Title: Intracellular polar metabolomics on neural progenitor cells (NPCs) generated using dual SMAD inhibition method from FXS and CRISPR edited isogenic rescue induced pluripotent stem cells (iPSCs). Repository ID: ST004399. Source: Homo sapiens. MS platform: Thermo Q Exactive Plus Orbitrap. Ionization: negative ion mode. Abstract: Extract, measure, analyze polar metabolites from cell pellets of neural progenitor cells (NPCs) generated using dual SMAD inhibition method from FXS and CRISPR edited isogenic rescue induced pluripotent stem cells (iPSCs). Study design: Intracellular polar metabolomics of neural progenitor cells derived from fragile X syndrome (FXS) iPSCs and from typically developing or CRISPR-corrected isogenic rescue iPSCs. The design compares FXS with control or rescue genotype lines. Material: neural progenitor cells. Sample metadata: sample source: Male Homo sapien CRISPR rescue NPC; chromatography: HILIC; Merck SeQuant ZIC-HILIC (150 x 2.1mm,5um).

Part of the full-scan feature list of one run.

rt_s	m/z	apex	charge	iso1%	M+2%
461	335.902	1.5e5	-	-	-
461	156.029	1.1e5	-	-	-
461	338.895	9.0e4	-	-	-
461	232.901	8.8e4	-	-	-
461	190.050	8.4e4	-	-	-
461	361.007	3.5e5	1	17	-
461	283.030	3.4e5	-	-	-
461	282.033	8.5e4	-	-	-
461	360.011	8.3e4	-	-	-
463	143.047	2.9e5	-	-	-
463	211.973	2.1e5	-	-	-
463	197.093	1.8e5	-	-	-
463	161.008	1.7e5	-	-	-
463	82.945	1.4e5	-	-	-
463	243.045	1.3e5	-	-	-
463	195.077	9.8e4	-	-	-
463	369.121	1.1e5	-	-	-
464	87.007	9.0e5	-	-	-
464	160.841	8.5e5	-	-	-
464	162.838	8.5e5	-	-	-
464	99.007	7.9e5	-	-	-
464	199.804	7.7e5	-	-	-
464	116.034	5.6e5	-	-	-
464	164.835	2.7e5	-	-	-
464	208.985	2.0e5	-	-	-
464	169.833	1.9e5	-	-	-
464	170.832	1.6e5	-	-	-
464	179.034	1.5e5	-	-	-
464	102.018	1.4e5	-	-	-
464	201.801	1.3e5	-	-	-
464	170.081	1.3e5	-	-	-
464	226.012	1.3e5	-	-	-
464	78.917	9.3e4	-	-	-
464	146.024	9.1e4	-	-	-
465	71.012	7.9e5	-	-	-
465	91.029	7.0e5	-	-	-
465	135.030	3.4e5	-	-	-
465	134.051	2.3e5	-	-	-
465	200.093	1.6e5	-	-	-
465	211.073	1.6e5	-	-	-
465	191.093	1.4e5	-	-	-
465	145.013	1.2e5	-	-	-
465	168.835	1.1e5	-	-	-
465	177.066	9.4e4	-	-	-
467	144.029	1.2e5	-	-	-
467	88.003	1.1e5	-	-	-
467	256.059	1.0e5	-	-	-
467	157.030	9.0e4	-	-	-
467	295.007	1.2e5	-	-	-
468	255.822	4.0e5	-	-	-
468	257.819	3.4e5	-	-	-
468	293.010	2.9e5	-	-	-
468	259.816	1.5e5	-	-	-
468	91.039	1.0e5	-	-	-
468	205.050	9.6e4	-	-	-
470	146.035	2.9e5	-	-	-
470	210.078	2.3e5	-	-	-
470	176.009	2.2e5	-	-	-
470	95.012	2.1e5	-	-	-
470	196.061	1.8e5	-	-	-
470	158.071	1.7e5	-	-	-
470	169.050	1.5e5	-	-	-
470	156.056	1.5e5	-	-	-
470	178.061	1.2e5	-	-	-
470	185.045	9.7e4	-	-	-
470	157.086	9.1e4	-	-	-
470	94.992	8.5e4	-	-	-
471	122.035	8.0e5	-	-	-
471	136.050	7.3e5	-	-	-
471	82.028	7.2e5	-	-	-
471	159.067	6.7e5	-	-	-
471	108.019	5.5e5	-	-	-
471	150.066	5.3e5	-	-	-
471	105.045	5.0e5	-	-	-
471	175.062	5.0e5	-	-	-
471	347.075	4.9e5	1	14	35
471	147.067	4.9e5	-	-	-
471	211.001	4.7e5	-	-	-
471	124.050	4.5e5	-	-	-
471	82.040	4.5e5	-	-	-
471	110.035	4.1e5	-	-	-
471	86.023	3.9e5	-	-	-
471	189.077	3.8e5	-	-	-
471	95.024	3.5e5	-	-	-
471	99.019	3.4e5	-	-	-
471	162.066	3.3e5	-	-	-
471	177.077	2.9e5	-	-	-
471	144.056	2.8e5	-	-	-
471	190.073	2.6e5	-	-	-
471	160.051	2.6e5	-	-	-
471	119.024	2.5e5	-	-	-
471	139.050	2.4e5	-	-	-
471	146.071	2.4e5	-	-	-
471	213.089	2.3e5	-	-	-
471	664.119	2.3e5	1	25	7
471	164.046	2.2e5	-	-	-
471	133.040	2.2e5	-	-	-
471	138.066	2.2e5	-	-	-
471	72.008	2.2e5	-	-	-
471	116.024	2.1e5	-	-	-
471	123.019	2.1e5	-	-	-
471	201.077	2.0e5	-	-	-
471	97.039	2.0e5	-	-	-
471	152.046	1.9e5	-	-	-
471	111.055	1.9e5	-	-	-
471	185.082	1.9e5	-	-	-
471	134.040	1.9e5	-	-	-
471	134.071	1.9e5	-	-	-
471	108.055	1.8e5	-	-	-
471	96.008	1.7e5	-	-	-
471	94.976	1.5e5	-	-	-
471	120.019	1.5e5	-	-	-
471	212.094	1.5e5	-	-	-
471	96.055	1.5e5	-	-	-
471	133.059	1.5e5	-	-	-
471	191.057	1.4e5	-	-	-
471	204.088	1.4e5	-	-	-
471	132.019	1.3e5	-	-	-
471	205.072	1.3e5	-	-	-
471	155.045	1.3e5	-	-	-
471	161.082	1.3e5	-	-	-
471	174.066	1.3e5	-	-	-
471	230.104	1.2e5	-	-	-
471	167.045	1.1e5	-	-	-
471	153.066	1.1e5	-	-	-
471	182.046	1.1e5	-	-	-
471	213.077	1.1e5	-	-	-
471	126.018	1.0e5	-	-	-
471	299.118	1.0e5	-	-	-
471	133.996	9.9e4	-	-	-
471	183.077	9.8e4	-	-	-
473	74.992	3.3e5	-	-	-
473	134.052	3.0e5	-	-	-
473	259.091	2.0e5	1	13	-
473	177.040	1.4e5	-	-	-
473	164.034	1.0e5	-	-	-
473	139.003	9.3e4	-	-	-
473	192.066	8.4e4	-	-	-
473	295.102	8.4e4	-	-	-
474	298.115	7.1e5	-	-	-
474	93.045	1.1e5	-	-	-
474	162.055	8.8e4	-	-	-
474	193.050	8.6e4	-	-	-
474	245.043	8.5e4	-	-	-
475	165.040	6.5e5	-	-	-
475	292.017	3.7e5	-	-	-
475	310.902	2.6e5	-	-	-
475	131.038	2.0e5	-	-	-
475	138.055	1.6e5	-	-	-
475	122.060	1.4e5	-	-	-
475	136.039	1.3e5	-	-	-
475	171.138	1.3e5	-	-	-
475	117.055	1.2e5	-	-	-
475	164.071	1.1e5	-	-	-
475	205.159	1.1e5	-	-	-
475	187.097	9.6e4	-	-	-
475	194.939	9.4e4	-	-	-
475	157.030	8.8e4	-	-	-
477	137.023	1.6e5	-	-	-
477	141.979	1.2e5	-	-	-
477	197.092	1.2e5	-	-	-
477	137.060	1.1e5	-	-	-
477	91.039	1.0e5	-	-	-
477	130.061	1.0e5	-	-	-
477	190.050	9.9e4	-	-	-
477	153.030	9.5e4	-	-	-
477	127.003	8.7e4	-	-	-
477	479.118	8.2e4	-	-	-
478	239.140	2.4e5	-	-	-
478	194.905	2.1e5	-	-	-
478	153.055	1.2e5	-	-	-
478	168.066	1.2e5	-	-	-
478	108.055	1.1e5	-	-	-
478	204.066	9.0e4	-	-	-
478	102.018	8.3e4	-	-	-
480	292.892	3.1e5	-	-	-
480	116.927	2.0e5	-	-	-
480	171.005	1.8e5	-	-	-
480	167.034	1.6e5	-	-	-
480	137.940	1.3e5	-	-	-
480	280.979	1.3e5	-	-	-
480	152.071	1.1e5	-	-	-
480	282.066	8.5e4	-	-	-
481	173.957	7.4e5	1	15	-
481	174.954	4.9e5	-	-	-
481	155.946	3.0e5	-	-	-
481	122.975	2.2e5	-	-	-
481	156.943	2.0e5	-	-	-
481	148.990	1.9e5	-	-	-
481	123.901	1.8e5	-	-	-
481	120.995	1.8e5	-	-	-
481	139.006	1.7e5	-	-	-
481	110.975	1.5e5	-	-	-
481	217.037	1.0e5	-	-	-
481	359.120	8.3e4	-	-	-
481	268.104	8.1e4	-	-	-
483	382.551	2.8e5	2	25	-
483	134.041	2.6e5	-	-	-
483	298.990	2.3e5	1	6	6
483	361.007	2.1e5	-	-	-
483	265.148	1.9e5	-	-	-
483	339.200	1.8e5	1	28	-
483	178.050	1.2e5	-	-	-
483	239.023	1.2e5	-	-	-
483	100.984	1.1e5	-	-	-
483	254.698	8.7e4	-	-	-
483	311.169	4.9e5	-	-	-
484	325.184	4.5e5	1	19	5
484	170.996	4.1e5	-	-	-
484	237.091	3.4e5	1	16	17
484	95.013	2.5e5	-	-	-
484	297.153	2.0e5	1	17	6
484	118.979	2.0e5	-	-	-
484	72.992	1.7e5	-	-	-
484	221.012	1.5e5	-	-	-
484	366.109	1.3e5	-	-	-
484	135.011	1.2e5	-	-	-
484	238.108	1.1e5	-	-	-
484	229.072	8.4e4	-	-	-
485	91.029	7.7e5	-	-	-
485	346.056	7.2e5	-	-	-
485	83.012	6.2e5	-	-	-
485	92.024	6.0e5	-	-	-
485	122.035	5.9e5	-	-	-
485	367.105	5.0e5	1	14	3
485	173.045	4.4e5	-	-	-
485	82.040	3.9e5	-	-	-
485	124.050	2.8e5	-	-	-
485	135.030	2.6e5	-	-	-
485	134.052	2.3e5	-	-	-
485	148.062	2.2e5	-	-	-
485	99.019	2.1e5	-	-	-
485	130.086	2.0e5	-	-	-
485	94.982	1.8e5	-	-	-
485	171.102	1.3e5	-	-	-
485	94.991	1.2e5	-	-	-
485	208.061	1.0e5	-	-	-
485	203.056	9.6e4	-	-	-
485	312.172	9.5e4	-	-	-
485	157.013	9.3e4	-	-	-
487	241.012	1.1e5	-	-	-
487	134.096	1.0e5	-	-	-
487	195.077	9.2e4	-	-	-
487	367.082	1.2e5	1	16	-
487	385.092	9.7e4	-	-	-
488	397.005	4.7e5	1	20	11
488	128.053	4.3e5	-	-	-
488	281.978	2.7e5	-	-	-
488	145.077	2.0e5	-	-	-
488	141.066	1.8e5	-	-	-
488	145.042	1.3e5	-	-	-
488	112.987	8.5e4	-	-	-
488	481.165	8.4e4	1	23	-
488	403.103	8.3e4	-	-	-
489	378.994	2.4e5	1	22	8
489	329.087	8.7e4	-	-	-
490	231.098	5.4e5	1	10	-
490	288.076	2.7e5	-	-	-
490	320.027	2.7e5	1	22	-
490	145.004	2.4e5	-	-	-
490	145.044	2.3e5	-	-	-
490	385.147	1.8e5	-	-	-
490	307.115	1.6e5	-	-	-
490	145.080	1.5e5	-	-	-
490	282.029	1.0e5	-	-	-
491	145.055	8.9e5	-	-	-
491	121.028	7.6e5	-	-	-
491	101.071	6.1e5	-	-	-
491	87.044	5.0e5	-	-	-
491	457.168	4.5e5	1	20	65
491	145.116	2.7e5	-	-	-
491	144.029	1.5e5	-	-	-
491	292.059	1.4e5	-	-	-
491	128.047	1.2e5	-	-	-
491	375.950	1.2e5	1	12	10
491	91.039	1.1e5	-	-	-
491	542.059	1.5e5	1	14	-
491	436.113	1.2e5	1	16	-
492	167.043	7.9e5	-	-	-
492	174.016	6.6e5	-	-	-
492	134.035	5.5e5	-	-	-
492	253.002	2.4e5	-	-	-
492	108.019	2.3e5	-	-	-
492	276.064	2.2e5	1	8	-
492	168.014	2.2e5	-	-	-
492	135.030	2.0e5	-	-	-
492	126.018	1.6e5	-	-	-
492	185.041	1.6e5	-	-	-
492	148.014	1.3e5	-	-	-
492	138.066	1.2e5	-	-	-
492	422.121	1.2e5	1	45	14
492	412.159	1.1e5	1	17	-
492	356.150	1.0e5	-	-	-
492	78.973	1.0e5	-	-	-
492	253.084	9.2e4	-	-	-
492	102.018	9.1e4	-	-	-
494	125.035	6.1e5	-	-	-
494	319.078	5.2e5	-	-	-
494	84.044	3.1e5	-	-	-
494	257.078	2.2e5	1	7	-
494	201.019	2.1e5	-	-	-
494	175.015	2.1e5	-	-	-
494	79.956	2.1e5	-	-	-
494	808.172	1.1e5	-	-	-
494	330.980	1.0e5	-	-	-
494	365.135	9.4e4	-	-	-
494	297.973	8.2e4	-	-	-
495	337.089	2.2e5	1	19	-
495	321.024	1.8e5	-	-	-
495	234.991	1.7e5	-	-	-
495	171.138	1.6e5	-	-	-
495	99.055	1.5e5	-	-	-
495	468.119	9.0e4	-	-	-
497	140.071	1.8e5	-	-	-
497	220.061	9.3e4	-	-	-
497	234.077	8.9e4	-	-	-
498	205.061	3.3e5	-	-	-
498	134.041	2.8e5	-	-	-
498	103.998	1.2e5	-	-	-
498	179.082	1.2e5	-	-	-
498	167.034	1.1e5	-	-	-
498	197.092	1.1e5	-	-	-
498	162.055	9.9e4	-	-	-
498	133.997	9.7e4	-	-	-
498	166.017	9.7e4	-	-	-
498	460.172	8.5e4	-	-	-
498	450.129	5.6e5	-	-	-
500	112.039	4.8e5	-	-	-
500	299.097	2.6e5	-	-	-
500	223.072	2.0e5	-	-	-
500	157.013	1.3e5	-	-	-
500	169.050	1.2e5	-	-	-
500	95.060	8.9e4	-	-	-
501	186.078	6.8e5	-	-	-
501	159.067	6.7e5	-	-	-
501	95.024	3.6e5	-	-	-
501	146.035	3.3e5	-	-	-
501	210.078	3.1e5	-	-	-
501	241.083	2.1e5	-	-	-
501	96.008	1.8e5	-	-	-
501	102.026	1.3e5	-	-	-
501	157.030	1.0e5	-	-	-
501	222.077	1.0e5	-	-	-
501	269.115	8.2e4	-	-	-
501	305.012	3.5e5	-	-	-
501	404.105	2.9e5	1	19	-
501	537.168	1.2e5	1	18	-
501	451.133	9.8e4	-	-	-
502	224.056	2.2e5	-	-	-
502	212.056	1.5e5	-	-	-
502	205.159	1.5e5	-	-	-
502	470.152	1.5e5	1	17	-
502	153.055	1.2e5	-	-	-
502	146.024	9.9e4	-	-	-
503	503.162	1.3e5	1	20	-
504	170.045	4.8e5	-	-	-
504	110.035	3.1e5	-	-	-
504	134.052	2.5e5	-	-	-
504	155.946	2.0e5	-	-	-
504	163.049	1.8e5	-	-	-
504	156.943	1.7e5	-	-	-
504	116.927	1.6e5	-	-	-
504	530.173	1.4e5	1	21	-
504	171.102	1.1e5	-	-	-
504	170.081	1.1e5	-	-	-
504	122.975	1.0e5	-	-	-
504	265.019	8.6e4	-	-	-
504	292.892	2.8e5	-	-	-
504	233.924	1.4e5	-	-	-
504	310.902	1.4e5	-	-	-
504	670.176	1.3e5	1	31	-
504	382.989	9.6e4	-	-	-
505	208.934	6.3e5	-	-	-
505	173.957	5.6e5	-	-	-
505	144.066	4.5e5	-	-	-
505	174.954	3.6e5	-	-	-
505	210.931	2.6e5	-	-	-
505	194.905	2.0e5	-	-	-
505	471.105	1.9e5	-	-	-
505	117.054	1.4e5	-	-	-
505	185.111	9.5e4	-	-	-
505	474.115	8.9e4	1	31	25
505	234.921	8.7e4	-	-	-
506	231.062	6.4e5	-	-	-
506	412.032	2.5e5	-	-	-
506	286.912	1.5e5	-	-	-
506	593.188	8.3e4	1	23	-
507	74.023	6.7e5	-	-	-
507	193.035	3.9e5	-	-	-
507	251.071	3.3e5	1	10	-
507	213.089	2.5e5	-	-	-
507	657.112	2.0e5	-	-	-
507	295.093	1.8e5	-	-	-
507	211.073	1.8e5	-	-	-
507	212.075	1.4e5	-	-	-
507	136.039	1.1e5	-	-	-
507	302.100	9.6e4	-	-	-
507	265.083	1.3e5	-	-	-
507	230.104	9.7e4	-	-	-
507	240.088	9.4e4	-	-	-
